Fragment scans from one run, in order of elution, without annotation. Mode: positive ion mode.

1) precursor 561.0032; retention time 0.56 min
<mz_array>161.014 186.992 205.002 212.974 230.981 248.992 249.999 267.002 386.995 404.998</mz_array>
<intensity_array>85 663 805 85 486 999 77 87 337 307</intensity_array>

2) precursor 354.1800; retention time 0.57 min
<mz_array>85.029 88.113 127.039 135.046 145.029 163.039 164.042 164.071 182.081 337.053</mz_array>
<intensity_array>46 133 52 44 64 999 78 87 83 116</intensity_array>

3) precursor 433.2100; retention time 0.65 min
<mz_array>83.050 111.046 155.070 173.081 191.107 193.086 217.107 219.102 237.112 433.210</mz_array>
<intensity_array>152 105 999 183 198 112 146 185 210 354</intensity_array>

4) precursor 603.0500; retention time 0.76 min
<mz_array>173.012 175.030 186.994 201.007 219.018 237.029 244.997 263.007 415.018 433.038</mz_array>
<intensity_array>142 103 117 330 728 152 523 999 409 99</intensity_array>

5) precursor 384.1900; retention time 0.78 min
<mz_array>105.072 122.098 145.031 159.053 163.041 177.058 182.084 194.081 212.095 252.072</mz_array>
<intensity_array>242 208 203 240 999 354 232 274 230 466</intensity_array>

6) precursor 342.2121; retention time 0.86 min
<mz_array>85.030 89.061 117.093 135.104 136.039 152.034 163.041 164.034 164.073 182.045</mz_array>
<intensity_array>29 14 37 14 189 50 10 999 20 168</intensity_array>

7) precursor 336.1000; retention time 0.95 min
<mz_array>85.030 91.930 129.056 163.041 170.083 303.144 336.105</mz_array>
<intensity_array>100 25 49 57 35 36 999</intensity_array>

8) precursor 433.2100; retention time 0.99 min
<mz_array>83.050 111.044 155.070 156.076 173.081 191.109 217.108 219.102 237.112 433.208</mz_array>
<intensity_array>153 149 999 113 186 175 148 174 286 309</intensity_array>

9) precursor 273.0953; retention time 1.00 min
<mz_array>79.055 87.045 169.036 169.088 209.167 227.175 228.182 229.120 267.042 273.095</mz_array>
<intensity_array>92 95 103 321 104 999 332 131 90 656</intensity_array>

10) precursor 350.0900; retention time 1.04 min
<mz_array>117.035 135.046 145.030 163.039 164.044 188.034 261.067 279.075 321.085 350.085</mz_array>
<intensity_array>42 107 70 999 36 58 35 334 256 614</intensity_array>

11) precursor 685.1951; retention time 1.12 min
<mz_array>152.072 163.041 166.177 241.939 287.115 331.100 332.103 418.905 509.932 555.482</mz_array>
<intensity_array>16 118 16 17 74 999 122 18 19 17</intensity_array>

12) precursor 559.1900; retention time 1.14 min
<mz_array>132.082 135.045 144.082 146.060 163.039 164.044 188.071 189.074 205.097 386.060</mz_array>
<intensity_array>17 22 18 223 385 21 999 147 293 29</intensity_array>

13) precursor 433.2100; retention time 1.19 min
<mz_array>83.050 111.046 155.070 173.083 191.107 193.089 217.107 219.105 237.112 433.209</mz_array>
<intensity_array>141 116 999 214 165 131 129 193 299 306</intensity_array>

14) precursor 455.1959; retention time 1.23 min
<mz_array>98.977 163.039 164.043 174.177 237.009 294.098 355.132 455.194</mz_array>
<intensity_array>22 133 20 18 64 40 19 999</intensity_array>

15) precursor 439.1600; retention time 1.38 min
<mz_array>161.031 163.041 185.045 203.053 208.979 212.944 395.174 421.147 422.149 439.167</mz_array>
<intensity_array>52 276 59 457 38 47 88 999 307 591</intensity_array>

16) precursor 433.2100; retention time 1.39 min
<mz_array>83.050 155.070 173.081 177.094 191.107 193.089 198.022 219.102 237.112 433.211</mz_array>
<intensity_array>157 999 210 136 314 161 156 320 518 292</intensity_array>

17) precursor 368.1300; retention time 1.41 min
<mz_array>145.031 162.057 164.073 177.058 178.061 179.037 182.084 207.069 271.113 368.132</mz_array>
<intensity_array>294 67 78 999 64 103 181 75 99 291</intensity_array>

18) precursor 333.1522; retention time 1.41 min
<mz_array>87.045 171.101 229.100 243.117 257.097 271.112 287.107 299.106 317.116 333.152</mz_array>
<intensity_array>23 22 24 60 23 168 29 28 23 999</intensity_array>

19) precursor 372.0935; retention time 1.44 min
<mz_array>127.041 136.040 147.044 163.039 164.036 165.038 177.058 182.048 195.139 201.037</mz_array>
<intensity_array>61 165 361 150 999 90 54 192 53 82</intensity_array>

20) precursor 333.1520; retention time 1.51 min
<mz_array>171.102 229.100 243.116 245.095 271.107 281.096 287.106 299.107 317.119 333.152</mz_array>
<intensity_array>31 36 50 25 203 17 32 35 27 999</intensity_array>

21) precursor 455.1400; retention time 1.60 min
<mz_array>98.977 116.987 158.998 163.041 237.007 255.022 256.019 273.033 280.015 298.028</mz_array>
<intensity_array>281 211 274 730 999 923 230 777 319 220</intensity_array>

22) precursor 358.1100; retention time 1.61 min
<mz_array>85.030 127.039 147.046 150.055 152.073 163.039 178.050 179.054 196.061 197.118</mz_array>
<intensity_array>55 51 43 204 39 57 999 119 65 52</intensity_array>

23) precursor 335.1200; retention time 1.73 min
<mz_array>175.089 229.098 243.113 245.096 271.107 272.113 287.102 290.107 299.103 303.140</mz_array>
<intensity_array>434 186 273 263 999 210 274 266 223 286</intensity_array>

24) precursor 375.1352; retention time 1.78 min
<mz_array>85.029 127.039 147.044 150.055 163.039 169.026 178.050 179.053 196.060 231.011</mz_array>
<intensity_array>48 40 158 124 52 127 999 121 174 330</intensity_array>

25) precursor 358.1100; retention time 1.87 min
<mz_array>85.029 103.039 127.039 150.055 164.071 178.050 179.053 179.107 196.060 197.117</mz_array>
<intensity_array>70 49 37 216 55 999 120 61 64 160</intensity_array>

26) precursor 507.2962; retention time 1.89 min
<mz_array>112.112 119.051 120.059 155.118 212.179 243.218 265.086 266.090 476.264 507.296</mz_array>
<intensity_array>68 76 48 134 49 65 303 75 57 999</intensity_array>

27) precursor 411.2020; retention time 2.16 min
<mz_array>127.039 190.050 203.056 243.117 256.061 271.108 299.104 317.113 349.140 411.201</mz_array>
<intensity_array>34 32 32 26 41 148 35 67 29 999</intensity_array>

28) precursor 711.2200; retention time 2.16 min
<mz_array>136.077 294.098 299.103 300.110 301.120 356.136 475.135 476.137 513.150 517.156</mz_array>
<intensity_array>436 255 564 999 287 463 598 234 243 295</intensity_array>

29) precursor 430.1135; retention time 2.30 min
<mz_array>86.061 177.057 207.141 299.055 314.066 315.070 327.050 329.066 368.077 369.079</mz_array>
<intensity_array>247 69 75 284 999 223 110 273 295 69</intensity_array>

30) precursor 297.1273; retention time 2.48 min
<mz_array>130.980 133.065 148.990 159.011 160.014 177.022 178.025 179.020 252.069 253.076</mz_array>
<intensity_array>66 36 94 504 38 999 81 28 229 42</intensity_array>

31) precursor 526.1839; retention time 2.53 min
<mz_array>265.097 293.092 303.050 309.086 311.102 337.088 339.097 355.092 369.108 370.112</mz_array>
<intensity_array>674 999 320 271 361 527 251 399 879 256</intensity_array>

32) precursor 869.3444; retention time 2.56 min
<mz_array>138.093 166.089 204.069 333.144 351.103 383.123 536.202 657.255 713.280 730.278</mz_array>
<intensity_array>250 433 348 999 371 400 248 300 252 247</intensity_array>

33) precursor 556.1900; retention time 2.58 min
<mz_array>279.076 293.092 295.108 339.097 353.114 367.093 368.098 399.119 400.122 401.124</mz_array>
<intensity_array>51 68 128 102 59 170 90 999 306 45</intensity_array>

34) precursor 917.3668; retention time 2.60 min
<mz_array>315.097 368.100 369.108 370.112 387.118 400.126 401.134 566.213 728.266 729.266</mz_array>
<intensity_array>280 340 999 184 165 142 292 264 582 258</intensity_array>

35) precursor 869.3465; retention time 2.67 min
<mz_array>166.086 204.065 301.118 319.128 333.144 334.147 351.098 383.123 657.257 682.260</mz_array>
<intensity_array>327 404 249 216 999 213 257 247 269 313</intensity_array>

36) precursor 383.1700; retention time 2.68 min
<mz_array>89.061 93.071 107.086 135.119 203.147 204.150 229.036 231.049 261.154 383.167</mz_array>
<intensity_array>183 128 144 121 999 197 126 92 126 865</intensity_array>

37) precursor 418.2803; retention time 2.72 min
<mz_array>95.087 107.087 109.103 119.087 133.103 135.119 175.151 193.162 211.173 212.176</mz_array>
<intensity_array>105 100 389 216 109 571 316 523 999 178</intensity_array>

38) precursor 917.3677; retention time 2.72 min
<mz_array>315.097 368.100 369.107 370.111 387.118 400.126 401.134 566.214 728.266 729.268</mz_array>
<intensity_array>276 344 999 208 196 160 281 236 626 284</intensity_array>

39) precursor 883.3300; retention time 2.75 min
<mz_array>138.093 166.086 204.066 259.107 301.118 302.126 319.129 320.132 337.141 347.124</mz_array>
<intensity_array>103 181 396 341 756 135 999 157 149 157</intensity_array>

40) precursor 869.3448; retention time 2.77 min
<mz_array>166.086 204.066 333.145 334.148 351.098 353.112 371.124 472.149 657.255 680.246</mz_array>
<intensity_array>193 285 999 212 170 127 160 128 223 136</intensity_array>

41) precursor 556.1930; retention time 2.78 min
<mz_array>295.113 339.099 341.113 367.092 368.103 369.108 399.119 400.122 401.134 474.137</mz_array>
<intensity_array>150 91 292 174 69 244 999 287 938 72</intensity_array>

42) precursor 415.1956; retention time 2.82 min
<mz_array>107.086 127.039 149.047 151.112 166.050 167.053 194.045 207.138 208.060 225.148</mz_array>
<intensity_array>100 62 78 76 999 74 126 278 137 153</intensity_array>

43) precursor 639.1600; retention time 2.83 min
<mz_array>85.029 299.055 303.050 304.053 329.071 331.087 395.076 413.087 431.096 449.108</mz_array>
<intensity_array>123 57 999 209 40 61 61 81 89 46</intensity_array>

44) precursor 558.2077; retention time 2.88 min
<mz_array>295.107 328.105 341.113 342.117 369.108 370.110 387.199 401.134 402.138 403.140</mz_array>
<intensity_array>35 30 282 73 250 66 31 999 285 35</intensity_array>

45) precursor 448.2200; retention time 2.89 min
<mz_array>177.127 195.138 287.055 288.120 299.055 329.065 367.081 395.076 413.087 431.097</mz_array>
<intensity_array>258 433 618 500 999 336 295 623 781 293</intensity_array>

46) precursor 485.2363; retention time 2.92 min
<mz_array>177.057 227.055 265.157 271.047 399.232 400.240 423.244 441.246 442.248 485.237</mz_array>
<intensity_array>27 16 14 24 34 10 10 197 60 999</intensity_array>

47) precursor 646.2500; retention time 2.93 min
<mz_array>85.030 100.076 144.138 156.138 157.142 299.055 327.050 384.144 385.147 438.156</mz_array>
<intensity_array>80 80 144 999 130 279 132 802 213 116</intensity_array>

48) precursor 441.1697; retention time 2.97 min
<mz_array>85.029 127.039 145.029 177.055 265.154 289.058 355.173 383.150 397.183 398.187</mz_array>
<intensity_array>163 130 133 498 169 189 294 185 999 270</intensity_array>

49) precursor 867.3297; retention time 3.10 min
<mz_array>136.078 365.120 500.188 516.176 678.229 679.234 680.249 710.255 711.258 712.263</mz_array>
<intensity_array>61 54 53 176 473 240 53 999 443 89</intensity_array>

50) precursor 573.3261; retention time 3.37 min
<mz_array>81.071 109.030 127.041 339.053 343.173 365.271 393.260 411.076 527.320 573.324</mz_array>
<intensity_array>33 36 37 28 97 18 71 29 85 999</intensity_array>

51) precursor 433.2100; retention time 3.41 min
<mz_array>81.071 83.050 85.030 111.046 155.073 156.076 173.084 217.111 389.191 433.208</mz_array>
<intensity_array>47 43 49 137 999 112 206 156 79 419</intensity_array>

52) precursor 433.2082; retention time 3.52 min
<mz_array>83.051 111.046 123.118 129.056 155.070 156.074 173.081 217.110 389.188 433.209</mz_array>
<intensity_array>58 174 60 55 999 88 206 148 73 369</intensity_array>

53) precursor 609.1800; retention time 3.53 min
<mz_array>85.030 299.055 303.050 315.050 339.092 367.082 395.076 396.080 413.087 431.097</mz_array>
<intensity_array>442 792 466 506 415 593 999 307 618 454</intensity_array>

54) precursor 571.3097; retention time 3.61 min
<mz_array>81.071 85.030 173.014 266.140 383.126 415.149 449.161 525.313 527.326 571.310</mz_array>
<intensity_array>67 27 29 41 117 180 31 68 65 999</intensity_array>

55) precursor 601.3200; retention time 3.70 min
<mz_array>80.055 87.045 89.061 127.040 133.087 371.173 393.268 555.313 557.339 601.319</mz_array>
<intensity_array>33 41 133 40 61 39 80 229 83 999</intensity_array>

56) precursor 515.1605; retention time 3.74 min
<mz_array>109.030 109.102 127.041 145.031 146.034 177.033 177.058 178.061 303.087 468.239</mz_array>
<intensity_array>48 26 49 192 34 32 999 117 52 36</intensity_array>

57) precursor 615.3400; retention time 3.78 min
<mz_array>87.045 89.060 133.088 367.286 453.085 529.338 571.344 572.347 573.365 615.335</mz_array>
<intensity_array>65 203 144 111 53 86 739 266 52 999</intensity_array>

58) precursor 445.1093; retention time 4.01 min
<mz_array>119.086 145.028 177.055 313.076 323.061 337.075 339.055 381.103 395.076 396.079</mz_array>
<intensity_array>311 242 510 97 168 88 116 87 999 235</intensity_array>

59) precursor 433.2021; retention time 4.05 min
<mz_array>97.103 111.044 125.096 155.070 156.074 173.083 189.115 217.107 227.131 433.207</mz_array>
<intensity_array>91 135 117 999 89 215 108 170 186 402</intensity_array>

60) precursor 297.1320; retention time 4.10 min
<mz_array>95.087 107.087 133.065 134.070 159.081 225.111 232.931 250.943 251.127 297.131</mz_array>
<intensity_array>34 37 587 38 115 36 93 88 53 999</intensity_array>

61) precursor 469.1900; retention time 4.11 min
<mz_array>87.045 133.066 147.046 177.056 341.807 410.893</mz_array>
<intensity_array>206 999 406 360 237 260</intensity_array>

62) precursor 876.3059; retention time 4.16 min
<mz_array>145.028 147.044 177.055 178.061 221.084 251.091 319.080 349.091 397.129 569.165</mz_array>
<intensity_array>306 389 999 78 79 237 78 141 80 179</intensity_array>

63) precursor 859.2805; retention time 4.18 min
<mz_array>117.034 145.028 147.044 177.055 178.061 251.091 349.092 397.128 569.167 599.179</mz_array>
<intensity_array>63 309 290 999 102 164 72 62 139 64</intensity_array>

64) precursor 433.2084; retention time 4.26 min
<mz_array>83.051 111.044 129.056 155.070 156.074 173.081 217.107 365.284 389.180 433.207</mz_array>
<intensity_array>67 139 71 999 123 200 158 71 98 353</intensity_array>

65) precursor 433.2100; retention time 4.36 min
<mz_array>83.051 111.045 127.077 155.070 156.074 173.081 217.108 227.132 389.178 433.207</mz_array>
<intensity_array>68 132 65 999 110 205 147 54 83 379</intensity_array>

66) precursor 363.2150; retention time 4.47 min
<mz_array>84.082 86.061 90.978 123.118 162.160 202.107 215.768 258.089 311.803 363.213</mz_array>
<intensity_array>85 61 124 83 65 100 70 74 69 999</intensity_array>

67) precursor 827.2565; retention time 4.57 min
<mz_array>119.051 147.044 148.048 221.081 308.069 323.092 351.046 351.086 352.089 571.167</mz_array>
<intensity_array>73 999 111 296 116 180 31 640 167 55</intensity_array>

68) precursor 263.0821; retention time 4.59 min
<mz_array>83.087 87.045 133.065 158.081 172.097 219.092 235.086 236.095 246.083 263.081</mz_array>
<intensity_array>15 33 29 170 21 49 50 13 14 999</intensity_array>

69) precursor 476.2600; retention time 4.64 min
<mz_array>81.035 83.050 111.045 133.065 134.070 151.077 279.122 280.129 297.133 298.137</mz_array>
<intensity_array>36 29 37 999 122 45 60 26 328 57</intensity_array>

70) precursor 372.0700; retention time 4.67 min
<mz_array>98.985 174.992 251.004 252.999 297.081 325.077 343.042 343.081 344.084 358.105</mz_array>
<intensity_array>658 241 91 33 54 71 38 999 131 273</intensity_array>

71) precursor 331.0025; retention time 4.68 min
<mz_array>81.071 87.046 95.087 98.985 115.041 123.117 124.122 174.995 176.989 202.109</mz_array>
<intensity_array>100 73 50 999 87 152 23 42 92 32</intensity_array>

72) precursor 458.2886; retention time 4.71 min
<mz_array>101.098 119.086 135.081 143.011 230.226 230.248 231.255 243.100 343.188 344.198</mz_array>
<intensity_array>31 292 76 36 56 999 41 116 126 27</intensity_array>

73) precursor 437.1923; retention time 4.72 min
<mz_array>81.071 87.045 107.087 149.025 202.111 203.780 338.156 397.290 415.508</mz_array>
<intensity_array>298 233 299 999 215 219 217 187 181</intensity_array>

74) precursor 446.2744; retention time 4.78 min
<mz_array>81.071 83.050 109.103 111.045 123.118 133.065 151.077 230.252 236.165 297.134</mz_array>
<intensity_array>31 27 30 29 26 999 32 80 35 130</intensity_array>

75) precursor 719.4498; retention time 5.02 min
<mz_array>81.071 89.061 184.076 204.115 243.140 247.134 397.238 507.315 523.312 719.448</mz_array>
<intensity_array>38 35 177 135 85 95 58 41 81 999</intensity_array>

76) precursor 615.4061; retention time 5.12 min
<mz_array>83.086 89.061 107.086 119.086 121.101 165.091 181.122 221.157 523.343 615.403</mz_array>
<intensity_array>873 681 875 931 864 615 788 880 683 999</intensity_array>

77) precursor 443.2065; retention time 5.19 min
<mz_array>81.071 89.061 91.056 93.071 95.087 115.077 119.086 120.089 133.066 135.082</mz_array>
<intensity_array>24 10 27 11 11 50 999 114 12 23</intensity_array>

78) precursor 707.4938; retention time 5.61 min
<mz_array>86.097 89.060 125.000 134.982 154.087 184.073 185.077 528.427 597.486 707.492</mz_array>
<intensity_array>20 7 9 16 7 211 8 16 15 999</intensity_array>

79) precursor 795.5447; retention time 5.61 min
<mz_array>86.097 87.045 89.061 109.102 125.001 146.984 184.073 185.079 195.005 795.544</mz_array>
<intensity_array>28 8 15 12 13 21 204 17 13 999</intensity_array>

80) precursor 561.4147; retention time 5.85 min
<mz_array>89.062 133.088 195.123 391.342 392.345 435.368 436.402 437.404 480.426 481.429</mz_array>
<intensity_array>225 176 111 641 197 160 999 358 162 141</intensity_array>

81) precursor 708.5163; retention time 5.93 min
<mz_array>383.141 439.203 495.266 496.269 551.328 552.332 607.391 608.394 663.453 664.457</mz_array>
<intensity_array>282 544 999 399 489 226 512 262 385 250</intensity_array>

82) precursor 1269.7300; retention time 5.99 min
<mz_array>311.300 460.237 495.272 547.271 548.284 607.291 608.294 1031.363 1092.851 1116.965</mz_array>
<intensity_array>27 16 15 191 61 999 425 17 16 17</intensity_array>

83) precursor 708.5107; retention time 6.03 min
<mz_array>383.141 439.203 495.266 496.269 551.328 552.332 607.391 608.394 663.453 664.457</mz_array>
<intensity_array>301 579 999 443 524 278 595 345 445 311</intensity_array>

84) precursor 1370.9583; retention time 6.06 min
<mz_array>383.141 439.203 495.266 496.270 551.328 552.333 607.391 608.394 663.453 664.456</mz_array>
<intensity_array>160 383 999 252 544 183 502 184 782 331</intensity_array>

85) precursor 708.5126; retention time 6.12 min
<mz_array>383.140 439.203 495.266 496.270 551.328 552.332 607.391 608.394 663.454 664.457</mz_array>
<intensity_array>321 591 999 373 513 233 523 309 438 251</intensity_array>

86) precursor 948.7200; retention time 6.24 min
<mz_array>85.103 87.045 89.060 97.102 117.092 131.072 133.086 176.095 177.115 506.055</mz_array>
<intensity_array>161 192 999 64 70 40 483 62 219 40</intensity_array>

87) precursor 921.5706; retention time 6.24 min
<mz_array>100.113 497.255 498.258 555.268 570.293 581.240 582.243 599.262 643.275 644.292</mz_array>
<intensity_array>151 999 328 134 158 506 395 153 330 136</intensity_array>

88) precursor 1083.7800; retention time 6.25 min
<mz_array>133.087 655.349 726.071 745.544 757.520 1083.767</mz_array>
<intensity_array>57 64 55 54 60 999</intensity_array>

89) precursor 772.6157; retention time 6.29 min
<mz_array>85.103 86.098 87.045 89.060 117.093 125.001 133.086 177.115 184.073 219.176</mz_array>
<intensity_array>104 91 48 624 110 47 277 129 999 37</intensity_array>

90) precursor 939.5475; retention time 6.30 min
<mz_array>165.114 497.191 498.184 556.196 557.199 558.195 629.224 630.227 631.224 661.250</mz_array>
<intensity_array>111 155 104 999 596 139 897 545 160 184</intensity_array>

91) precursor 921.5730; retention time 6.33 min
<mz_array>497.255 498.258 570.283 581.239 582.245 583.252 599.266 642.269 643.276 921.569</mz_array>
<intensity_array>999 409 227 920 774 356 322 204 416 201</intensity_array>

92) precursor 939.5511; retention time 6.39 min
<mz_array>497.184 556.195 557.198 558.195 569.205 629.224 630.227 631.224 661.247 662.258</mz_array>
<intensity_array>139 999 564 150 84 801 437 133 120 72</intensity_array>

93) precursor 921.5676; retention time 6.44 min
<mz_array>450.213 497.254 498.259 549.213 581.240 582.244 583.252 625.263 643.277 921.565</mz_array>
<intensity_array>173 512 242 195 999 698 299 187 206 261</intensity_array>

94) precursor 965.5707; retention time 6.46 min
<mz_array>251.118 267.113 279.113 283.143 295.107 296.112 327.097 687.265 688.266 965.583</mz_array>
<intensity_array>179 939 466 261 721 170 475 999 409 485</intensity_array>

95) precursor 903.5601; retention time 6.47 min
<mz_array>450.204 522.225 549.225 550.221 554.252 581.239 582.244 583.251 625.265 861.546</mz_array>
<intensity_array>110 92 165 96 91 999 633 220 175 140</intensity_array>

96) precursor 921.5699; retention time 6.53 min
<mz_array>450.213 497.255 498.268 522.236 549.226 550.230 581.239 582.244 583.250 643.274</mz_array>
<intensity_array>192 603 219 172 232 145 999 669 226 250</intensity_array>

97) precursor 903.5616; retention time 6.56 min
<mz_array>409.202 450.204 549.212 550.218 581.239 582.244 583.251 625.265 860.541 861.551</mz_array>
<intensity_array>94 118 208 159 999 619 215 160 83 112</intensity_array>

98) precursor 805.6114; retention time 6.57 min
<mz_array>89.061 95.087 107.087 117.092 133.103 234.109 607.002 766.399 805.609</mz_array>
<intensity_array>29 31 27 32 30 22 28 28 999</intensity_array>

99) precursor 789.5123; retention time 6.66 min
<mz_array>184.073 483.292 505.285 511.287 512.293 533.272 534.275 613.479 614.498 789.512</mz_array>
<intensity_array>17 17 15 108 39 153 56 43 15 999</intensity_array>

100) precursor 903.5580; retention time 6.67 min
<mz_array>409.209 450.213 549.213 550.232 555.269 581.240 582.243 583.251 625.266 860.559</mz_array>
<intensity_array>81 102 175 113 85 999 583 233 175 80</intensity_array>

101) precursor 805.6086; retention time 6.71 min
<mz_array>81.071 89.061 101.061 115.077 117.092 184.076 309.283 787.605 801.282 805.610</mz_array>
<intensity_array>11 15 14 11 19 15 35 15 12 999</intensity_array>

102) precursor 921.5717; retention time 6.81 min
<mz_array>497.256 498.256 553.218 581.238 582.244 583.254 600.268 625.277 642.279 643.271</mz_array>
<intensity_array>839 330 371 999 691 353 227 231 271 450</intensity_array>

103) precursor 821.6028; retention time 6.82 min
<mz_array>81.071 95.087 109.102 135.117 147.118 149.133 221.156 402.393 654.726 821.606</mz_array>
<intensity_array>50 49 57 34 31 28 25 28 28 999</intensity_array>

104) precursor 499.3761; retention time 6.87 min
<mz_array>83.087 95.087 109.102 201.056 215.001 233.081 424.336 467.350 468.354 469.360</mz_array>
<intensity_array>36 37 28 31 26 54 46 999 477 45</intensity_array>

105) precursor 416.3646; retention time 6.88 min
<mz_array>122.073 150.068 151.075 152.080 164.083 177.091 191.107 192.110 205.122 416.365</mz_array>
<intensity_array>29 306 999 142 45 63 315 54 31 844</intensity_array>

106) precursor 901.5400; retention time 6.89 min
<mz_array>535.235 563.229 564.232 581.240 595.255 622.245 623.249 624.253 625.262 901.537</mz_array>
<intensity_array>276 999 383 321 181 259 968 429 145 133</intensity_array>

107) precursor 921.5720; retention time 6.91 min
<mz_array>497.255 498.259 570.282 581.239 582.245 583.251 599.266 642.268 643.275 921.572</mz_array>
<intensity_array>999 344 217 829 665 324 259 220 373 261</intensity_array>

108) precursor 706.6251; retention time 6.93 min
<mz_array>85.103 89.061 255.208 255.232 256.235 269.247 283.263 284.267 311.300 577.527</mz_array>
<intensity_array>50 76 46 882 197 161 999 211 58 67</intensity_array>

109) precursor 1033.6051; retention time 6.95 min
<mz_array>422.139 525.351 581.160 681.349 682.361 687.404 688.408 965.618 966.619 967.639</mz_array>
<intensity_array>31 35 31 198 117 120 42 999 695 120</intensity_array>

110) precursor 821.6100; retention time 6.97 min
<mz_array>81.071 83.087 95.087 109.103 131.088 227.131 365.213 803.605 804.607 821.604</mz_array>
<intensity_array>37 21 35 45 26 25 31 51 122 999</intensity_array>

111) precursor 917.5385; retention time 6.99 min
<mz_array>533.230 561.214 579.224 580.227 593.237 621.235 622.235 638.251 639.244 640.246</mz_array>
<intensity_array>100 246 999 495 156 354 153 141 847 303</intensity_array>

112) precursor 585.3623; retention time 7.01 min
<mz_array>281.252 311.301 312.178 313.181 314.184 315.185 345.113 345.153 346.156 347.150</mz_array>
<intensity_array>97 53 60 999 190 44 44 928 182 75</intensity_array>

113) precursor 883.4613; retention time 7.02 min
<mz_array>270.986 289.001 323.195 329.028 547.234 579.272 605.237 606.243 607.255 883.461</mz_array>
<intensity_array>223 60 110 367 557 72 742 348 402 999</intensity_array>

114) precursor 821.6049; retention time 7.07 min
<mz_array>81.071 95.087 109.103 297.152 309.283 655.549 656.556 803.593 804.618 821.604</mz_array>
<intensity_array>30 25 29 23 30 23 34 195 114 999</intensity_array>

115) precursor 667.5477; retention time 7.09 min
<mz_array>83.087 89.061 95.087 109.103 117.092 255.232 256.239 283.266 667.547</mz_array>
<intensity_array>8 5 17 8 6 53 7 5 999</intensity_array>

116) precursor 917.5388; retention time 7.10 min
<mz_array>561.212 562.227 579.224 580.228 593.252 621.235 623.262 638.238 639.245 640.248</mz_array>
<intensity_array>252 114 999 422 84 139 82 164 648 292</intensity_array>

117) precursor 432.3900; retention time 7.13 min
<mz_array>136.089 137.096 155.070 164.083 165.091 166.095 167.097 205.122 206.126 432.387</mz_array>
<intensity_array>49 28 78 322 999 598 144 83 78 449</intensity_array>

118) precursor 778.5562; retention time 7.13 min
<mz_array>86.097 95.087 117.092 125.001 165.093 184.051 184.073 185.077</mz_array>
<intensity_array>109 10 30 45 32 39 999 62</intensity_array>

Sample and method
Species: Zea mays
Acquired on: Q-Exactive
Study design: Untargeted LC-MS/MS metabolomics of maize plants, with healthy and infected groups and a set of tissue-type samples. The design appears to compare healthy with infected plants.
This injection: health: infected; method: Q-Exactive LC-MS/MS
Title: 3D-Maize I
Accession: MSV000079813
